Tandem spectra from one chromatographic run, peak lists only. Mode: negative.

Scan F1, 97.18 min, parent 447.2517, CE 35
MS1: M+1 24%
|| ProductMz || int ||
|| 279.2328 || 100 ||

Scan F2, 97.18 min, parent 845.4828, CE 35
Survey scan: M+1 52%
|| ProductMz || int ||
|| 535.6243 || 5 ||
|| 553.4988 || 20 ||
|| 681.5048 || 4 ||
|| 699.5441 || 100 ||
|| 780.9933 || 16 ||

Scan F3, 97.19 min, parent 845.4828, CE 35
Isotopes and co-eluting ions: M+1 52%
|| ProductMz || int ||
|| 553.5275 || 9 ||
|| 554.5740 || 11 ||
|| 682.6252 || 6 ||
|| 699.3903 || 23 ||
|| 700.5287 || 100 ||
|| 782.0803 || 4 ||

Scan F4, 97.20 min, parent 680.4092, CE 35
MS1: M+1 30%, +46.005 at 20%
|| ProductMz || int ||
|| 278.3265 || 77 ||
|| 418.9608 || 48 ||
|| 429.2170 || 43 ||
|| 619.6479 || 37 ||
|| 634.4167 || 48 ||
|| 635.7043 || 53 ||
|| 636.4374 || 59 ||
|| 661.3317 || 62 ||
|| 662.0092 || 57 ||
|| 662.6624 || 100 ||

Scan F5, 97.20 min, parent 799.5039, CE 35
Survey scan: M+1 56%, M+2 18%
|| ProductMz || int ||
|| 285.1157 || 4 ||
|| 387.2780 || 3 ||
|| 413.3299 || 42 ||
|| 431.3879 || 36 ||
|| 487.3217 || 100 ||
|| 505.3504 || 98 ||
|| 725.4842 || 10 ||
|| 753.4182 || 3 ||

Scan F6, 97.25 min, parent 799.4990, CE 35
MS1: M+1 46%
|| ProductMz || int ||
|| 311.3034 || 8 ||
|| 413.3762 || 40 ||
|| 431.4079 || 32 ||
|| 487.3187 || 99 ||
|| 505.3612 || 100 ||
|| 725.3980 || 8 ||
|| 739.5110 || 4 ||
|| 781.4807 || 4 ||

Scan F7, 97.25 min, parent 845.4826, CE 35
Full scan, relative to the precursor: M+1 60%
|| ProductMz || int ||
|| 553.4108 || 9 ||
|| 554.5566 || 20 ||
|| 682.5095 || 9 ||
|| 699.6003 || 36 ||
|| 700.5416 || 100 ||
|| 782.0064 || 13 ||
|| 828.4178 || 5 ||

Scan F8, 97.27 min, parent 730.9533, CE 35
|| ProductMz || int ||
|| 218.9689 || 64 ||
|| 281.0817 || 59 ||
|| 381.0977 || 97 ||
|| 431.0367 || 73 ||
|| 481.0587 || 91 ||
|| 687.4660 || 57 ||
|| 712.2443 || 55 ||
|| 713.2863 || 100 ||
|| 714.2950 || 58 ||
|| 715.6830 || 74 ||

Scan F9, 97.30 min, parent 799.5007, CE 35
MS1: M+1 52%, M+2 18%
|| ProductMz || int ||
|| 311.2936 || 5 ||
|| 345.3281 || 5 ||
|| 413.3218 || 53 ||
|| 431.2449 || 31 ||
|| 487.3525 || 100 ||
|| 505.3410 || 91 ||
|| 707.3989 || 5 ||
|| 725.4650 || 10 ||

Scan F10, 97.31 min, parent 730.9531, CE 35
|| ProductMz || int ||
|| 281.2300 || 58 ||
|| 330.8950 || 40 ||
|| 368.9605 || 47 ||
|| 381.1132 || 60 ||
|| 430.9965 || 36 ||
|| 530.9634 || 51 ||
|| 671.7730 || 40 ||
|| 687.6545 || 100 ||
|| 712.3901 || 49 ||
|| 713.5236 || 53 ||

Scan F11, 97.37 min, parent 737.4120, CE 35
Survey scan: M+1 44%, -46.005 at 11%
|| ProductMz || int ||
|| 277.2036 || 11 ||
|| 458.4694 || 4 ||
|| 635.3508 || 3 ||
|| 649.2558 || 4 ||
|| 691.2177 || 100 ||
|| 719.5544 || 4 ||

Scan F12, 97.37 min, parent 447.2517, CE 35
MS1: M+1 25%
|| ProductMz || int ||
|| 279.2623 || 29 ||
|| 280.3364 || 100 ||
|| 431.2798 || 5 ||

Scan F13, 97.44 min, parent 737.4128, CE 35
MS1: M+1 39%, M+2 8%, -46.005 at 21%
|| ProductMz || int ||
|| 223.2003 || 8 ||
|| 277.2036 || 12 ||
|| 441.2101 || 3 ||
|| 676.8990 || 3 ||
|| 691.2356 || 100 ||
|| 698.9031 || 4 ||
|| 709.0567 || 4 ||
|| 718.8180 || 5 ||
|| 719.4945 || 9 ||

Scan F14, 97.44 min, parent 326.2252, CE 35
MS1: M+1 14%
|| ProductMz || int ||
|| 134.9929 || 100 ||
|| 174.0323 || 29 ||
|| 175.1094 || 15 ||
|| 183.0209 || 35 ||
|| 184.0661 || 19 ||
|| 189.1465 || 15 ||
|| 242.0915 || 27 ||
|| 257.2579 || 33 ||
|| 258.2585 || 15 ||
|| 307.3749 || 11 ||

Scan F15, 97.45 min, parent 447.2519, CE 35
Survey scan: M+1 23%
|| ProductMz || int ||
|| 280.3402 || 100 ||
|| 431.4039 || 7 ||

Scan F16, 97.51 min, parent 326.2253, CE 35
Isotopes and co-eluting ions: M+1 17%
|| ProductMz || int ||
|| 135.0167 || 100 ||
|| 173.9730 || 37 ||
|| 175.0812 || 14 ||
|| 182.9636 || 30 ||
|| 183.9805 || 15 ||
|| 189.0902 || 18 ||
|| 242.1527 || 31 ||
|| 257.2972 || 30 ||
|| 281.2965 || 16 ||
|| 307.2741 || 12 ||

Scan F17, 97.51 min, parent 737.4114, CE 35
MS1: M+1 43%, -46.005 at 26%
|| ProductMz || int ||
|| 277.2936 || 8 ||
|| 455.2780 || 5 ||
|| 459.2084 || 4 ||
|| 648.7526 || 4 ||
|| 691.2584 || 100 ||
|| 719.3422 || 17 ||

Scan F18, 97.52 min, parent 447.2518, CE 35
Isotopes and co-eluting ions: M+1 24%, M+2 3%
|| ProductMz || int ||
|| 279.2447 || 39 ||
|| 280.2573 || 100 ||
|| 431.4663 || 5 ||

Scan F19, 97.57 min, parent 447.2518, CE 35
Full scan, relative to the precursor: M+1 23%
|| ProductMz || int ||
|| 279.2090 || 100 ||

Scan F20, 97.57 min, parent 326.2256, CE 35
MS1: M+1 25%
|| ProductMz || int ||
|| 135.0190 || 100 ||
|| 174.0648 || 32 ||
|| 183.0744 || 26 ||
|| 183.9971 || 10 ||
|| 189.1665 || 15 ||
|| 242.2417 || 27 ||
|| 257.0763 || 32 ||
|| 281.3494 || 9 ||
|| 307.3315 || 16 ||
|| 308.3626 || 12 ||

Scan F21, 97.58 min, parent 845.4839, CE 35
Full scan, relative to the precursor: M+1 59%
|| ProductMz || int ||
|| 535.4608 || 4 ||
|| 553.5270 || 15 ||
|| 681.4907 || 5 ||
|| 699.4323 || 100 ||
|| 780.8954 || 15 ||

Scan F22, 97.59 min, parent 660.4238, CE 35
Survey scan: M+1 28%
|| ProductMz || int ||
|| 201.1637 || 73 ||
|| 279.2985 || 100 ||
|| 458.3829 || 5 ||
|| 476.3611 || 31 ||
|| 555.3052 || 5 ||
|| 575.0840 || 6 ||
|| 614.1182 || 6 ||
|| 616.2302 || 7 ||
|| 642.5034 || 12 ||
|| 643.5178 || 7 ||

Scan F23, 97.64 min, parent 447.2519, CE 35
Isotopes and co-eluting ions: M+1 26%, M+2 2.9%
|| ProductMz || int ||
|| 279.2213 || 100 ||

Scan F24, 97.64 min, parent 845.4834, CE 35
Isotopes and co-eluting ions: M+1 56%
|| ProductMz || int ||
|| 535.4582 || 4 ||
|| 553.5016 || 15 ||
|| 681.5092 || 6 ||
|| 699.4462 || 100 ||
|| 781.0921 || 5 ||

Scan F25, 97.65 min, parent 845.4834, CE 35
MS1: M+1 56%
|| ProductMz || int ||
|| 536.4360 || 5 ||
|| 553.5715 || 10 ||
|| 554.4774 || 15 ||
|| 682.5103 || 9 ||
|| 699.5958 || 40 ||
|| 700.5522 || 100 ||

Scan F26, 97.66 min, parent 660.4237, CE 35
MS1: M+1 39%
|| ProductMz || int ||
|| 201.1150 || 100 ||
|| 279.3429 || 99 ||
|| 398.3716 || 4 ||
|| 458.7209 || 5 ||
|| 476.3099 || 34 ||
|| 568.1056 || 5 ||
|| 616.3267 || 7 ||
|| 641.3578 || 11 ||

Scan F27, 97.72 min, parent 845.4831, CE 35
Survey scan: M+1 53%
|| ProductMz || int ||
|| 535.5077 || 5 ||
|| 553.5992 || 16 ||
|| 681.5764 || 5 ||
|| 699.5583 || 100 ||
|| 781.0130 || 4 ||

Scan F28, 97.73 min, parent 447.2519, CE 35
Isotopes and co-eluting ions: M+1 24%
|| ProductMz || int ||
|| 279.2726 || 100 ||

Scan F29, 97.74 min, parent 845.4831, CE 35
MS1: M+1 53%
|| ProductMz || int ||
|| 536.5858 || 3 ||
|| 553.4496 || 8 ||
|| 554.5179 || 14 ||
|| 682.5283 || 5 ||
|| 699.4965 || 35 ||
|| 700.4495 || 100 ||

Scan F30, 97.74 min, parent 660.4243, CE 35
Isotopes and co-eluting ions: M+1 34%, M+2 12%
|| ProductMz || int ||
|| 201.1943 || 76 ||
|| 279.3382 || 100 ||
|| 458.4218 || 5 ||
|| 476.4133 || 28 ||
|| 614.5664 || 5 ||
|| 616.3277 || 3 ||
|| 624.1906 || 3 ||
|| 640.2738 || 4 ||
|| 641.4932 || 10 ||
|| 642.4163 || 6 ||

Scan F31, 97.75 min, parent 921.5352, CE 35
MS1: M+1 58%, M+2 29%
|| ProductMz || int ||
|| 415.2714 || 4 ||
|| 431.4128 || 4 ||
|| 433.3434 || 5 ||
|| 487.2607 || 7 ||
|| 489.2363 || 7 ||
|| 505.1461 || 9 ||
|| 507.3881 || 12 ||
|| 757.3167 || 10 ||
|| 775.4507 || 100 ||

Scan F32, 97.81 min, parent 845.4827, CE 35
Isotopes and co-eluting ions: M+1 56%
|| ProductMz || int ||
|| 536.5172 || 3 ||
|| 553.4754 || 9 ||
|| 554.5560 || 15 ||
|| 681.4068 || 3 ||
|| 682.5477 || 9 ||
|| 699.4319 || 34 ||
|| 700.5329 || 100 ||

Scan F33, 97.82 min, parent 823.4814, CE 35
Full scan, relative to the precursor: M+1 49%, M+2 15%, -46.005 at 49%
|| ProductMz || int ||
|| 507.5494 || 29 ||
|| 563.4744 || 45 ||
|| 565.7402 || 25 ||
|| 718.9060 || 26 ||
|| 761.9501 || 65 ||
|| 778.9387 || 62 ||
|| 787.6618 || 77 ||
|| 791.2801 || 33 ||
|| 805.2766 || 100 ||
|| 806.2753 || 37 ||

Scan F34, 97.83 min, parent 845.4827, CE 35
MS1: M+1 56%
|| ProductMz || int ||
|| 536.6265 || 4 ||
|| 537.3334 || 4 ||
|| 554.3909 || 9 ||
|| 555.4529 || 6 ||
|| 682.4626 || 5 ||
|| 683.4077 || 7 ||
|| 699.7414 || 18 ||
|| 700.5755 || 43 ||
|| 701.4377 || 100 ||
|| 829.7354 || 6 ||

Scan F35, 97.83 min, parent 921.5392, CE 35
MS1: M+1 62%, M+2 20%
|| ProductMz || int ||
|| 413.3952 || 3 ||
|| 431.4859 || 5 ||
|| 433.3871 || 4 ||
|| 487.3294 || 6 ||
|| 489.3911 || 3 ||
|| 505.2906 || 10 ||
|| 507.3334 || 8 ||
|| 719.6612 || 6 ||
|| 757.4801 || 5 ||
|| 775.5123 || 100 ||

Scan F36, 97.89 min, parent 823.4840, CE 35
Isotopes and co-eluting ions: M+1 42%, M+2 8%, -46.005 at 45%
|| ProductMz || int ||
|| 449.7541 || 22 ||
|| 467.4271 || 21 ||
|| 719.0711 || 30 ||
|| 764.9182 || 21 ||
|| 778.7676 || 37 ||
|| 787.7009 || 100 ||
|| 804.2346 || 28 ||
|| 804.9252 || 34 ||
|| 805.6265 || 39 ||
|| 817.4136 || 19 ||

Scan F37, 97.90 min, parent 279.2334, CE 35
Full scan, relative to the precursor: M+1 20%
|| ProductMz || int ||
|| 83.1079 || 4 ||
|| 207.1350 || 4 ||
|| 211.1465 || 4 ||
|| 233.2507 || 3 ||
|| 235.1381 || 9 ||
|| 242.9877 || 4 ||
|| 259.1741 || 10 ||
|| 261.2957 || 100 ||

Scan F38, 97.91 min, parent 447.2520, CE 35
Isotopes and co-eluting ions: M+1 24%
|| ProductMz || int ||
|| 279.2701 || 33 ||
|| 280.2258 || 100 ||
|| 431.3381 || 6 ||

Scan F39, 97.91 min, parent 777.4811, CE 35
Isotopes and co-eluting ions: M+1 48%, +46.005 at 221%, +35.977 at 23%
|| ProductMz || int ||
|| 249.1866 || 44 ||
|| 291.2856 || 100 ||
|| 309.1177 || 35 ||
|| 527.0798 || 68 ||
|| 717.6486 || 66 ||
|| 733.2136 || 58 ||
|| 747.6431 || 39 ||
|| 757.0695 || 42 ||
|| 759.0179 || 64 ||
|| 759.8167 || 92 ||

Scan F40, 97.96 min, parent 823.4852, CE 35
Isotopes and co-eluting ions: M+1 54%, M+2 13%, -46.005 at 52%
|| ProductMz || int ||
|| 699.4088 || 21 ||
|| 719.7287 || 27 ||
|| 727.0323 || 25 ||
|| 763.1729 || 26 ||
|| 765.2805 || 26 ||
|| 779.1539 || 22 ||
|| 787.4808 || 100 ||
|| 805.4377 || 35 ||
|| 806.0385 || 24 ||
|| 806.6746 || 21 ||

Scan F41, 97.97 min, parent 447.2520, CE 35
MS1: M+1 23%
|| ProductMz || int ||
|| 279.2189 || 22 ||
|| 280.3452 || 100 ||

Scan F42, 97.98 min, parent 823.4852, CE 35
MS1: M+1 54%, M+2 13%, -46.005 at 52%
|| ProductMz || int ||
|| 475.1605 || 29 ||
|| 494.0818 || 30 ||
|| 527.4246 || 31 ||
|| 537.3067 || 25 ||
|| 693.0731 || 28 ||
|| 764.4957 || 100 ||
|| 786.5615 || 28 ||
|| 788.5938 || 75 ||
|| 805.0788 || 67 ||
|| 805.9810 || 46 ||

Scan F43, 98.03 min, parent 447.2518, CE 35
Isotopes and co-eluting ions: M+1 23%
|| ProductMz || int ||
|| 280.2828 || 100 ||
|| 431.3355 || 6 ||

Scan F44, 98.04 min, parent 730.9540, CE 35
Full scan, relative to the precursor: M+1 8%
|| ProductMz || int ||
|| 268.9435 || 52 ||
|| 281.0176 || 100 ||
|| 330.9466 || 42 ||
|| 380.8417 || 44 ||
|| 431.0190 || 40 ||
|| 626.5981 || 46 ||
|| 676.1738 || 47 ||
|| 687.7277 || 42 ||
|| 694.3813 || 63 ||
|| 712.3616 || 83 ||

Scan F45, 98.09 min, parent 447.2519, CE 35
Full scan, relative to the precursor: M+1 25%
|| ProductMz || int ||
|| 279.2497 || 100 ||

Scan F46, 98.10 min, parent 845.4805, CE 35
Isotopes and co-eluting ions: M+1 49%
|| ProductMz || int ||
|| 535.5503 || 4 ||
|| 553.4686 || 15 ||
|| 681.4367 || 6 ||
|| 699.4635 || 100 ||
|| 781.0224 || 34 ||

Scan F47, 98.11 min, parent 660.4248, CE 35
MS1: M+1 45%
|| ProductMz || int ||
|| 201.0919 || 92 ||
|| 279.2689 || 100 ||
|| 476.3273 || 26 ||
|| 613.9385 || 8 ||
|| 616.1646 || 9 ||
|| 616.8798 || 7 ||
|| 619.3906 || 6 ||
|| 641.7454 || 19 ||
|| 642.5332 || 20 ||
|| 645.1851 || 8 ||

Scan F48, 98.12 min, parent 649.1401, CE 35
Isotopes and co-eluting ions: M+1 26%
|| ProductMz || int ||
|| 409.9604 || 4 ||
|| 587.8941 || 5 ||
|| 589.9346 || 8 ||
|| 603.0836 || 13 ||
|| 603.9796 || 8 ||
|| 605.1945 || 100 ||
|| 605.8712 || 5 ||
|| 612.3927 || 4 ||
|| 630.0609 || 4 ||
|| 631.3931 || 27 ||

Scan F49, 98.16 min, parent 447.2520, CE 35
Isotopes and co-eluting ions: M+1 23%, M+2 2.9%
|| ProductMz || int ||
|| 279.2440 || 100 ||

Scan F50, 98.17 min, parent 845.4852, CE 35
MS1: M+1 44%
|| ProductMz || int ||
|| 535.4779 || 8 ||
|| 553.5462 || 15 ||
|| 681.4503 || 7 ||
|| 699.4745 || 100 ||
|| 780.9193 || 20 ||

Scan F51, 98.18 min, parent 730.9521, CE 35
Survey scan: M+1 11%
|| ProductMz || int ||
|| 269.0427 || 49 ||
|| 281.0255 || 52 ||
|| 380.9700 || 56 ||
|| 431.0732 || 43 ||
|| 530.8973 || 30 ||
|| 675.1359 || 33 ||
|| 685.1589 || 26 ||
|| 710.6374 || 25 ||
|| 712.3984 || 100 ||
|| 713.5797 || 37 ||

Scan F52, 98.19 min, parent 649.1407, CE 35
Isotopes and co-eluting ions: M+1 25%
|| ProductMz || int ||
|| 565.2088 || 9 ||
|| 585.4107 || 9 ||
|| 586.6801 || 7 ||
|| 587.6537 || 15 ||
|| 591.6025 || 9 ||
|| 602.9896 || 7 ||
|| 605.1940 || 100 ||
|| 605.8012 || 7 ||
|| 630.5701 || 13 ||
|| 631.6116 || 55 ||

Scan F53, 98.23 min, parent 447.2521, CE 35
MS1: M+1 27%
|| ProductMz || int ||
|| 279.2666 || 100 ||

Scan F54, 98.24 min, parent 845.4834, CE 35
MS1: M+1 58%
|| ProductMz || int ||
|| 535.4816 || 3 ||
|| 553.5013 || 18 ||
|| 681.5295 || 6 ||
|| 699.4192 || 100 ||
|| 780.9847 || 11 ||

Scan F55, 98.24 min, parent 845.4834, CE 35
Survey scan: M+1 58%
|| ProductMz || int ||
|| 535.4077 || 4 ||
|| 553.6562 || 12 ||
|| 554.5795 || 11 ||
|| 682.4903 || 7 ||
|| 699.5948 || 36 ||
|| 700.5791 || 100 ||

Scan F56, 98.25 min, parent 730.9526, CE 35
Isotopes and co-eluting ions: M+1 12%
|| ProductMz || int ||
|| 281.0505 || 31 ||
|| 330.9913 || 71 ||
|| 477.3475 || 26 ||
|| 480.7451 || 27 ||
|| 671.6898 || 58 ||
|| 684.3554 || 30 ||
|| 687.5388 || 43 ||
|| 712.3825 || 59 ||
|| 713.4500 || 100 ||
|| 715.5023 || 56 ||

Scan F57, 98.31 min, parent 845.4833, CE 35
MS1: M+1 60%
|| ProductMz || int ||
|| 536.5652 || 3 ||
|| 553.5233 || 11 ||
|| 554.5660 || 11 ||
|| 682.5817 || 7 ||
|| 699.5641 || 38 ||
|| 700.4933 || 100 ||
|| 782.0411 || 3 ||

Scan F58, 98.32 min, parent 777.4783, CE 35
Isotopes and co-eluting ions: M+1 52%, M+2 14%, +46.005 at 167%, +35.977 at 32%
|| ProductMz || int ||
|| 249.1752 || 59 ||
|| 291.3014 || 100 ||
|| 522.4383 || 39 ||
|| 527.1102 || 37 ||
|| 712.9189 || 77 ||
|| 714.7693 || 30 ||
|| 716.8970 || 71 ||
|| 719.9274 || 43 ||
|| 732.6956 || 66 ||
|| 759.4265 || 86 ||

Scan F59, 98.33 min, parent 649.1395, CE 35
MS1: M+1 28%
|| ProductMz || int ||
|| 409.3115 || 6 ||
|| 564.8417 || 12 ||
|| 569.7884 || 9 ||
|| 587.3368 || 5 ||
|| 594.3631 || 8 ||
|| 595.2603 || 6 ||
|| 603.6229 || 11 ||
|| 605.1530 || 100 ||
|| 630.7286 || 15 ||
|| 631.6550 || 56 ||

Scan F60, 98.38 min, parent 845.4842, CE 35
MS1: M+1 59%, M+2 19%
|| ProductMz || int ||
|| 536.4863 || 4 ||
|| 553.5309 || 10 ||
|| 554.5202 || 15 ||
|| 682.4476 || 7 ||
|| 699.4108 || 38 ||
|| 700.4789 || 100 ||

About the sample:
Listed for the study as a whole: Petroselinum crispum, blank sample
MS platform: LTQ-FT (Thermo Fisher Scientific)
Sample: cultivar: Paramount; treatment: greenhouse grown; organism: Petroselinum crispum; tissue: shoot
Dataset: LC-MS analysis of parsley
